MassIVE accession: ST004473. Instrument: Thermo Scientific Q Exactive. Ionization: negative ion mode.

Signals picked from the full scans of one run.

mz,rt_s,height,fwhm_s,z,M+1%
486.007,1035,3.0e5,14,-,-
553.960,1035,2.8e5,14,-,-
558.455,1035,2.7e5,12,-,-
614.959,1035,2.5e5,10,-,-
796.959,1035,1.9e5,6,-,-
517.453,1035,1.7e5,8,-,-
579.967,1035,1.5e5,5,-,-
411.253,1035,1.2e5,24,-,-
862.004,1035,3.1e5,3,-,-
705.986,1035,3.0e5,8,-,-
659.980,1035,2.7e5,4,-,-
493.985,1035,2.5e5,17,-,-
442.965,1035,2.5e5,16,-,-
860.939,1035,1.7e5,11,-,-
645.960,1035,1.7e5,4,-,-
492.006,1035,1.6e5,13,-,-
577.950,1036,3.9e5,11,-,-
655.960,1036,2.6e5,10,-,-
942.941,1036,2.2e5,10,-,-
410.004,1036,1.9e5,22,-,-
283.961,1036,1.8e5,16,-,-
669.967,1036,3.6e5,4,-,-
345.219,1036,3.3e5,24,-,-
346.011,1036,3.1e5,17,-,-
181.087,1036,3.0e5,19,-,-
263.148,1036,2.7e5,24,-,-
82.003,1036,1.8e5,5,-,-
648.474,1037,4.1e5,16,-,-
587.964,1037,2.9e5,10,-,-
404.998,1037,2.4e5,21,-,-
813.016,1037,2.4e5,7,-,-
660.455,1037,2.0e5,3,-,-
816.934,1037,1.9e5,6,-,-
771.447,1037,1.6e5,5,-,-
712.936,1037,1.4e5,10,-,-
330.989,1037,3.5e5,7,-,-
692.974,1037,2.5e5,9,-,-
643.979,1037,2.5e5,14,-,-
811.950,1037,2.1e5,8,-,-
667.941,1037,1.5e5,3,-,-
546.962,1037,1.4e5,3,-,-
141.046,1037,1.4e5,10,-,-
248.997,1038,4.0e5,21,-,-
868.925,1038,3.6e5,23,-,-
857.445,1038,3.5e5,3,-,-
141.033,1038,3.4e5,15,-,-
262.878,1038,2.5e5,14,-,-
98.975,1038,2.3e5,17,-,-
636.463,1038,2.1e5,4,-,-
264.008,1038,1.9e5,3,-,-
618.951,1039,3.8e5,25,-,-
83.025,1039,3.7e5,2,-,-
390.001,1039,3.0e5,4,-,-
428.014,1039,2.7e5,7,-,-
171.027,1039,2.5e5,18,-,-
979.948,1039,2.2e5,3,-,-
480.966,1039,1.8e5,5,-,-
340.990,1039,1.7e5,19,-,-
727.963,1039,1.7e5,11,-,-
600.935,1039,9.2e4,3,-,-
927.967,1039,4.2e5,7,-,-
828.989,1039,2.1e5,5,-,-
213.086,1039,8.6e4,5,-,-
265.017,1040,4.0e5,25,-,-
493.492,1040,3.3e5,6,-,-
128.005,1040,3.2e5,21,-,-
308.031,1040,2.5e5,12,-,-
722.950,1040,2.4e5,13,-,-
804.954,1040,2.3e5,4,-,-
693.439,1040,2.2e5,3,-,-
568.010,1040,1.9e5,17,-,-
141.967,1040,4.2e5,17,-,-
181.088,1040,3.1e5,20,-,-
771.479,1040,2.1e5,6,-,-
799.969,1040,2.1e5,16,-,-
307.998,1040,2.0e5,13,-,-
823.984,1040,1.7e5,13,-,-
265.075,1040,1.4e5,3,-,-
493.341,1040,7.8e4,5,-,-
619.020,1041,4.2e5,13,-,-
673.028,1041,4.0e5,13,-,-
664.984,1041,3.8e5,11,-,-
610.935,1041,3.8e5,2,-,-
623.983,1041,3.7e5,22,-,-
927.467,1041,3.5e5,11,-,-
389.006,1041,3.3e5,9,-,-
944.509,1041,3.2e5,4,-,-
396.972,1041,3.1e5,28,-,-
699.001,1041,3.0e5,10,-,-
604.957,1041,2.9e5,5,-,-
562.970,1041,2.8e5,8,-,-
742.958,1041,2.7e5,12,-,-
674.981,1041,2.6e5,11,-,-
686.962,1041,1.8e5,4,-,-
492.642,1041,7.9e4,3,-,-
628.966,1041,4.2e5,10,-,-
471.985,1041,4.1e5,10,-,-
554.016,1041,3.9e5,20,-,-
692.939,1041,3.9e5,7,-,-
640.458,1041,3.8e5,10,-,-
